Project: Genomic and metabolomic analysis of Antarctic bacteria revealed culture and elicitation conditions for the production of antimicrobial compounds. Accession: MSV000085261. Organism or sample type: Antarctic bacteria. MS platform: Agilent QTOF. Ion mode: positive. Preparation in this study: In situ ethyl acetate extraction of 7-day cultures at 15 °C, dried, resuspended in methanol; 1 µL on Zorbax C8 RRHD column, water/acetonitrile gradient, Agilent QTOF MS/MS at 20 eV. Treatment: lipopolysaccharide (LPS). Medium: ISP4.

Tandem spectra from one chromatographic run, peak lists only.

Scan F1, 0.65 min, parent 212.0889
191.0747:0.403  136.8909:0.049  83.0621:0.200  78.0416:0.743  77.0345:0.811  72.9388:0.287  59.0072:0.148  56.9634:0.209  55.9311:1.000  54.0327:0.223  51.9417:0.163  51.0219:0.417

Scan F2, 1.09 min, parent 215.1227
171.0304:0.161  157.0891:0.272  156.0681:0.065  155.1235:0.043  142.0691:0.222  141.0518:0.255  130.0624:0.241  129.0618:0.129  128.0623:0.235  126.0461:0.119  116.0540:0.478  115.0545:0.119  113.0356:0.450  106.0622:0.344  104.0345:0.255  101.0359:0.570  98.9083:0.338  79.0510:1.000  78.0446:0.184  76.9464:0.191  55.9325:0.533  54.0311:0.689

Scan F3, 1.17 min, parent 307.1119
133.0696:0.521  115.0515:0.162  51.9338:1.000

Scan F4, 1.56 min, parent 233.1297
205.0709:0.311  168.0493:0.172  166.0458:0.414  151.0551:0.274  128.0456:0.316  127.0528:0.333  116.0472:0.759  105.0306:0.481  103.0425:0.413  99.0211:0.225  91.0517:0.175  90.0461:0.222  89.0367:0.495  86.0571:0.233  80.0496:0.313  79.0532:1.000  78.0324:0.206  77.0355:0.639  65.0410:0.207  61.0096:0.693  57.0672:0.352  55.9323:0.374

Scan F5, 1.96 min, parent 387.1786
106.0601:0.085  105.0581:1.000  103.0411:0.200  94.0615:0.023  91.0421:0.088  80.0502:0.038  79.0450:0.376  78.0326:0.022  77.0290:0.555  69.0247:0.023  67.0462:0.033  65.0301:0.021  51.0158:0.020

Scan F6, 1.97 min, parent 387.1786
106.0597:0.143  105.0583:1.000  105.0341:0.022  104.0454:0.046  103.0429:0.251  95.0351:0.028  91.0444:0.046  79.0452:0.432  78.0326:0.035  77.0303:0.421

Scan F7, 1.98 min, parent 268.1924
182.0757:0.157  168.0616:0.616  167.0541:0.930  166.0437:0.136  140.0388:0.305  139.0401:0.251  129.0597:0.157  128.0462:0.207  119.0525:0.185  118.0530:0.485  117.0446:0.258  115.0409:0.146  107.0492:0.228  93.0462:0.169  92.0518:0.190  91.0437:0.440  81.0427:0.148  80.0393:0.578  78.0307:0.180  77.0297:1.000  66.0374:0.240  51.0144:0.142

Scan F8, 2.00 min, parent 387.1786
106.0613:0.093  105.0585:1.000  103.0425:0.197  93.0588:0.044  91.0445:0.083  80.0484:0.040  79.0452:0.373  78.0329:0.048  77.0298:0.428  65.0314:0.037  51.0175:0.030

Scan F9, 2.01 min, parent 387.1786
106.0613:0.064  105.0578:1.000  103.0421:0.199  93.0586:0.046  91.0424:0.049  80.0488:0.041  79.0453:0.537  78.0334:0.032  77.0295:0.624  69.0232:0.021  65.0301:0.063  57.0276:0.029  51.0166:0.027

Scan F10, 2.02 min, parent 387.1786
106.0606:0.060  105.0579:1.000  103.0422:0.172  93.0585:0.035  91.0428:0.103  80.0490:0.023  79.0452:0.468  78.0294:0.025  77.0292:0.360  69.0259:0.035  65.0311:0.025  55.0487:0.021  53.0307:0.021  51.0165:0.036

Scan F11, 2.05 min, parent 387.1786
106.0601:0.064  105.0581:1.000  104.0480:0.025  103.0421:0.130  91.0440:0.122  80.0520:0.024  79.0452:0.424  78.0321:0.021  77.0300:0.423  67.0493:0.021  55.0129:0.023  51.0166:0.022

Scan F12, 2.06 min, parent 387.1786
106.0612:0.101  105.0584:1.000  104.0493:0.031  103.0426:0.166  93.0557:0.022  91.0453:0.066  88.0127:0.044  80.0488:0.037  79.0452:0.476  78.0333:0.039  77.0297:0.497  53.0304:0.024  51.0173:0.033

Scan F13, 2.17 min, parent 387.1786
106.0594:0.099  105.0584:1.000  103.0433:0.256  93.0623:0.026  91.0439:0.089  80.0470:0.022  79.0451:0.608  77.0290:0.539  65.0301:0.027  55.0476:0.022  53.0314:0.025  51.0187:0.039

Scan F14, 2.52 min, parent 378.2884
195.0898:0.152  185.1014:0.110  184.0982:0.552  183.0896:0.117  169.0814:0.105  168.0781:0.339  167.0706:1.000  166.0674:0.053  141.0682:0.037  134.0666:0.041  119.0589:0.129  117.0398:0.040  108.0646:0.060  107.0591:0.355  106.0524:0.041  94.0592:0.040  93.0584:0.268  92.0480:0.096  81.0548:0.072  80.0472:0.052  58.0636:0.042  55.0532:0.351

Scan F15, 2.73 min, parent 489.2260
119.0505:0.022  106.0718:0.083  105.0688:1.000  103.0535:0.028  91.0520:0.049  79.0529:0.137  77.0385:0.108

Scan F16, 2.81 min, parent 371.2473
341.1908:0.030  340.1886:0.348  339.1846:1.000  326.1742:0.028  325.1678:0.040  324.1637:0.026  198.1271:0.022  184.1110:0.153  182.0941:0.067  158.0954:0.058  157.0877:0.148  156.0777:0.031

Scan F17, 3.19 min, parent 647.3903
617.4922:0.403  451.2057:0.230  375.2953:0.164  345.8987:0.129  339.1145:0.102  309.1191:0.140  291.1024:0.089  236.0474:0.150  235.0557:0.309  218.0497:0.246  189.1630:0.317  182.1614:0.433  147.1162:0.431  121.0617:0.268  120.0970:0.125  114.0865:0.138  105.0671:0.412  91.0525:0.385  57.0692:1.000
